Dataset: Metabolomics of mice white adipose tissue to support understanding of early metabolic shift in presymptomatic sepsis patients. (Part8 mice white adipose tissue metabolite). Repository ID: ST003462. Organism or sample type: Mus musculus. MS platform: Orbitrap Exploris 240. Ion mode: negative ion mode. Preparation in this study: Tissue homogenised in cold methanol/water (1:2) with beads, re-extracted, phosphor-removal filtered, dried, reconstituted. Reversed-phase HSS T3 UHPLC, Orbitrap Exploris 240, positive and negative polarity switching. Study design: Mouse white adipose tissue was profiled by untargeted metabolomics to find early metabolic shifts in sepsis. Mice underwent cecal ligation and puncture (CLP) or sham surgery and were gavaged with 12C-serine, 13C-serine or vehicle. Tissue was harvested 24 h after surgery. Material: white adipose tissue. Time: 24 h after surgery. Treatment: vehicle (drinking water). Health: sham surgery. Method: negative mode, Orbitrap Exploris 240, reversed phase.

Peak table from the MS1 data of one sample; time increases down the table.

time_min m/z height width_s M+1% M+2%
14.13 100.905 3.3e4 14 - -
14.13 290.890 3.0e4 8 - -
14.13 159.947 2.7e4 5 - -
14.13 306.908 2.7e4 10 - -
14.13 536.211 2.6e4 4 - -
14.15 102.933 8.4e4 4 - -
14.15 793.690 4.0e4 54 - -
14.15 89.941 3.6e4 36 - -
14.15 790.697 3.3e4 10 - -
14.15 690.749 3.2e4 7 - -
14.16 166.994 4.9e4 30 - -
14.16 274.960 4.5e4 153 - -
14.16 602.765 2.7e4 7 - -
14.18 251.915 4.2e4 26 - -
14.18 236.880 3.4e4 5 - -
14.18 210.916 2.8e4 7 - -
14.19 206.855 3.9e4 37 - -
14.19 550.799 3.9e4 9 - -
14.19 669.749 3.2e4 15 - -
14.20 535.807 3.5e4 8 - -
14.20 141.936 3.2e4 11 - -
14.20 292.883 2.7e4 4 - -
14.22 553.876 3.4e4 14 - -
14.22 328.890 3.3e4 5 - -
14.22 128.871 3.0e4 5 - -
14.23 236.920 2.7e4 24 - -
14.24 372.901 4.5e4 55 - -
14.24 538.801 3.4e4 3 - -
14.24 319.890 2.8e4 4 - -
14.24 230.905 2.6e4 11 - -
14.25 212.921 4.8e4 15 - -
14.25 463.890 3.6e4 16 - -
14.25 455.786 3.3e4 5 - -
14.25 146.884 3.2e4 7 - -
14.27 199.887 4.1e4 27 - -
14.27 172.830 3.6e4 6 - -
14.27 397.138 3.1e4 7 - -
14.27 141.868 3.1e4 8 - -
14.27 744.784 2.7e4 5 - -
14.28 102.933 7.4e4 20 - -
14.28 222.841 4.3e4 14 - -
14.28 679.705 4.2e4 23 - -
14.28 132.923 4.0e4 4 - -
14.28 235.827 3.8e4 4 - -
14.28 271.874 3.7e4 8 - -
14.28 86.947 3.5e4 6 - -
14.28 101.981 3.5e4 5 - -
14.28 143.914 3.0e4 7 - -
14.28 248.922 2.7e4 5 - -
14.28 130.940 2.7e4 9 - -
14.28 482.811 2.7e4 5 - -
14.29 756.740 3.4e4 8 - -
14.29 690.750 3.2e4 4 - -
14.29 260.902 2.7e4 8 - -
14.30 669.749 3.8e4 5 - -
14.30 131.944 3.4e4 9 - -
14.30 417.849 3.2e4 9 - -
14.30 227.887 2.9e4 7 - -
14.31 678.796 3.1e4 17 - -
14.32 146.943 3.0e4 12 - -
14.33 164.896 4.8e4 11 - -
14.33 174.961 2.7e4 8 - -
14.34 304.915 4.8e4 10 - -
14.34 225.799 4.3e4 5 - -
14.34 328.890 3.7e4 18 - -
14.34 244.884 3.3e4 11 - -
14.35 136.872 3.6e4 42 - -
14.37 297.925 4.6e4 11 - -
14.37 186.934 4.3e4 53 - -
14.37 544.819 4.0e4 20 - -
14.37 538.187 3.8e4 5 - -
14.37 216.870 3.3e4 20 - -
14.37 582.881 3.2e4 10 - -
14.37 538.801 3.2e4 14 - -
14.38 257.920 3.9e4 43 - -
14.38 236.920 3.5e4 9 - -
14.38 398.887 3.5e4 26 - -
14.39 503.156 7.1e4 13 - -
14.39 461.216 4.9e4 13 - -
14.39 330.899 4.0e4 12 - -
14.39 234.932 3.1e4 13 - -
14.39 367.877 2.8e4 8 - -
14.39 422.229 2.8e4 5 - -
14.39 179.903 2.7e4 7 - -
14.40 515.824 1.1e5 5 - -
14.40 470.198 7.7e4 11 - -
14.40 462.878 7.5e4 30 - -
14.40 440.155 6.4e4 11 - -
14.40 164.836 4.4e4 46 - -
14.40 308.863 4.4e4 5 - -
14.40 146.884 3.6e4 15 - -
14.40 505.156 3.4e4 3 - -
14.41 219.951 1.4e5 22 - -
14.41 500.785 1.3e5 5 - -
14.41 597.790 6.2e4 5 - -
14.41 575.125 5.3e4 15 - -
14.41 171.947 4.8e4 62 - -
14.41 186.888 4.6e4 51 - -
14.41 561.865 4.5e4 3 - -
14.41 384.874 4.0e4 26 - -
